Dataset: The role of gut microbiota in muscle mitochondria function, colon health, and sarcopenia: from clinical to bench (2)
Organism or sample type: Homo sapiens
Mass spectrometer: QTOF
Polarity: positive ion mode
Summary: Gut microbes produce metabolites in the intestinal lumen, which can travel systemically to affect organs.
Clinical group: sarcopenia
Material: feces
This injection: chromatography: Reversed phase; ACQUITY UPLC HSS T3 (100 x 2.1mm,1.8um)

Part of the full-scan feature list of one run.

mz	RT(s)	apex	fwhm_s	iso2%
164.107	486	3.7e2	4	-
410.128	487	8.8e2	6	-
940.469	487	4.4e2	3	-
377.266	487	1.9e3	6	-
629.319	487	1.1e3	3	-
721.278	487	4.6e2	4	-
392.134	487	3.8e2	2	-
197.059	488	9.0e2	6	-
115.054	488	7.8e2	4	-
159.044	488	4.1e2	4	-
360.143	488	1.9e3	5	-
69.070	488	5.3e2	7	-
394.149	488	5.1e2	10	-
360.216	488	3.6e2	2	-
199.075	489	1.7e3	6	-
310.144	489	1.6e3	6	-
350.115	489	1.6e3	4	-
358.128	489	1.0e3	4	-
311.150	489	6.6e2	12	-
175.038	489	4.0e2	3	-
84.081	489	4.0e2	6	-
478.228	489	3.6e2	2	-
370.212	490	6.4e2	6	-
598.298	490	2.8e2	2	-
619.276	491	4.3e2	6	-
549.342	491	3.7e2	2	-
346.164	491	6.8e2	3	-
330.169	491	6.0e2	3	-
430.316	492	4.8e2	2	-
437.194	492	3.1e2	2	-
673.323	492	1.2e3	2	-
411.264	492	8.6e2	3	-
165.115	492	6.1e2	2	-
338.967	492	4.1e2	4	-
529.889	492	2.9e2	4	-
611.310	493	7.9e2	3	-
262.981	493	6.0e2	6	-
308.125	493	4.5e2	6	-
391.245	493	3.8e2	3	-
157.974	493	5.0e2	34	-
201.055	493	4.9e2	6	-
333.203	493	3.4e2	4	-
185.115	494	1.9e3	6	-
87.044	494	1.3e3	6	-
256.964	494	1.1e3	6	-
107.967	494	5.7e2	6	-
297.243	494	4.7e2	4	-
321.239	494	3.5e2	3	-
337.234	494	3.5e2	2	-
319.224	494	7.7e2	5	-
431.241	495	1.6e3	2	-
597.295	495	8.9e2	3	-
446.311	495	6.7e2	2	-
619.276	495	5.2e2	2	-
571.279	495	5.5e2	2	-
377.266	496	1.1e3	3	-
370.212	496	4.3e2	10	-
629.318	496	4.2e2	2	-
865.531	496	1.5e3	2	44
199.075	496	1.3e3	10	-
892.549	496	1.2e3	1	-
500.258	496	9.1e2	2	-
115.054	496	6.1e2	9	-
473.239	496	5.4e2	4	-
418.389	496	5.3e2	7	-
410.128	496	4.4e2	3	-
350.115	497	1.3e3	8	-
346.127	497	7.2e2	4	-
1035.401	497	4.1e2	2	-
767.580	498	1.4e3	3	-
929.479	498	7.1e2	3	-
410.326	498	7.0e2	3	-
339.267	498	5.4e2	3	-
315.169	498	3.2e2	6	-
945.452	498	3.0e2	2	-
375.289	498	6.7e2	3	-
726.432	499	1.0e3	4	-
572.224	499	3.4e2	2	-
222.185	499	9.3e2	3	-
533.338	499	3.9e2	3	-
805.556	500	1.8e3	2	-
852.623	500	1.1e3	2	-
429.239	500	8.3e2	2	-
408.310	500	8.2e2	2	-
503.369	500	4.5e2	5	-
438.352	501	1.7e3	4	-
460.333	501	1.1e3	3	-
547.360	501	4.2e2	2	-
593.261	501	3.7e2	2	-
84.081	501	3.6e2	6	-
169.065	501	1.9e3	9	-
419.334	501	1.2e3	4	-
875.694	501	1.1e3	3	-
876.697	501	1.1e3	3	-
1035.402	501	9.9e2	3	-
1019.425	501	9.2e2	4	-
197.059	501	7.4e2	9	-
476.305	501	6.8e2	3	-
164.107	501	6.5e2	4	-
771.483	501	5.7e2	2	-
477.312	501	3.7e2	2	-
940.466	501	3.7e2	3	-
69.070	502	6.6e2	4	-
410.127	502	6.0e2	3	-
520.339	503	3.5e2	2	-
86.096	504	1.9e3	4	-
414.159	504	1.1e3	3	-
194.154	504	8.8e2	4	-
579.244	504	7.0e2	3	-
168.138	504	3.9e2	2	-
557.263	505	8.2e2	3	-
729.340	505	5.2e2	2	-
231.101	505	3.6e2	2	-
374.243	506	4.3e2	4	-
601.325	506	3.7e2	2	-
665.354	507	6.6e2	3	-
314.173	507	1.4e3	15	-
393.260	507	3.0e2	6	-
694.141	507	2.8e2	9	-
655.372	508	1.6e3	2	-
431.240	508	1.4e3	5	-
661.324	508	1.2e3	3	-
287.147	508	1.1e3	19	-
157.017	508	7.1e2	18	-
385.343	508	4.1e2	3	-
426.284	508	3.7e2	6	-
515.333	508	4.8e2	14	-
335.219	508	3.1e2	11	-
336.155	508	3.0e2	5	-
229.141	508	2.9e2	4	-
158.964	508	2.6e2	8	-
158.997	508	2.5e2	2	-
321.240	509	3.7e2	11	-
476.274	509	1.0e3	3	-
309.241	509	9.9e2	3	-
468.368	509	9.5e2	3	-
313.273	509	5.4e2	3	-
333.203	509	4.1e2	22	-
349.235	509	4.0e2	3	-
356.352	510	9.9e2	6	-
297.242	510	9.1e2	22	-
517.349	510	5.8e2	11	-
308.125	510	5.3e2	15	-
473.325	510	3.8e2	2	-
503.369	510	4.9e2	10	-
315.178	510	3.6e2	8	-
459.344	510	3.2e2	4	-
437.193	511	5.1e2	2	-
392.253	511	3.7e2	2	-
415.212	511	6.3e2	2	-
605.260	512	1.2e3	5	-
310.144	512	5.0e2	2	-
432.242	512	3.8e2	5	-
579.246	513	1.9e3	3	-
101.950	513	9.6e2	16	-
142.976	513	5.3e2	15	-
486.190	513	3.7e2	3	-
140.002	513	1.7e3	18	-
124.024	513	6.8e2	53	-
107.966	514	5.8e2	16	-
421.292	514	7.1e2	3	-
157.974	514	5.7e2	65	-
262.981	514	5.5e2	14	-
496.339	514	3.6e2	3	-
229.141	514	2.8e2	4	-
281.247	515	4.3e2	16	-
449.230	515	6.2e2	4	-
233.153	515	6.0e2	3	-
163.133	515	4.5e2	22	-
457.331	515	2.9e2	5	-
435.269	516	8.4e2	6	-
256.964	516	7.7e2	15	-
411.274	516	4.7e2	2	-
219.138	516	4.4e2	2	-
295.227	516	2.7e2	6	-
279.232	516	7.7e2	17	-
587.274	516	5.1e2	3	-
80.948	516	3.8e2	14	-
338.967	516	3.4e2	13	-
158.997	516	3.1e2	5	-
318.251	517	3.0e2	2	-
319.224	518	1.2e3	33	-
180.978	518	1.1e3	16	-
245.151	518	8.9e2	2	-
337.235	518	6.8e2	14	-
158.964	519	3.6e2	7	-
627.268	519	5.6e2	3	-
475.341	519	2.9e2	7	-
601.253	520	1.6e3	3	-
623.235	520	1.2e3	3	-
315.232	520	4.5e2	3	-
219.138	520	3.7e2	2	-
428.301	521	1.9e3	3	-
908.444	521	6.4e2	3	-
882.429	521	3.8e2	2	-
907.575	521	1.9e3	3	-
492.245	521	7.0e2	4	-
313.273	521	5.5e2	3	-
929.556	521	4.3e2	2	-
436.280	521	3.2e2	2	-
